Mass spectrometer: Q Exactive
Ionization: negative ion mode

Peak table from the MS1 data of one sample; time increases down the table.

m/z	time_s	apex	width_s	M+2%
193.024	352	5.7e5	37	-
216.015	352	4.6e5	49	-
129.015	352	3.0e5	18	-
100.004	352	2.8e5	39	-
277.021	352	2.6e5	21	-
418.044	352	2.2e5	21	-
369.008	352	1.9e5	26	-
128.981	352	1.8e5	10	-
129.058	352	1.7e5	13	-
412.074	352	1.2e5	46	-
372.027	352	1.1e5	37	-
469.011	352	9.7e4	27	-
347.044	352	7.8e4	21	-
245.031	352	7.6e4	15	-
291.036	352	7.2e4	33	-
352.090	352	6.8e4	4	-
400.074	352	5.9e4	22	-
88.012	352	5.8e4	12	-
233.042	352	5.6e4	9	-
101.013	352	4.9e4	18	-
320.068	352	4.8e4	31	-
338.973	352	4.5e4	12	-
406.994	352	4.3e4	4	-
499.095	352	4.2e4	4	-
575.077	352	4.1e4	13	-
349.059	354	5.9e5	20	6
295.031	354	3.1e5	19	-
376.070	354	1.1e5	4	-
394.041	354	4.9e4	6	-
367.070	354	4.6e4	18	-
403.034	354	4.5e4	34	-
261.942	354	4.2e4	10	-
381.032	354	5.5e5	37	-
200.021	354	3.8e5	43	-
317.016	354	3.1e5	55	-
129.025	354	2.8e5	37	-
321.064	354	2.7e5	33	-
72.993	354	2.6e5	30	-
141.020	354	2.5e5	22	-
191.028	354	2.0e5	22	-
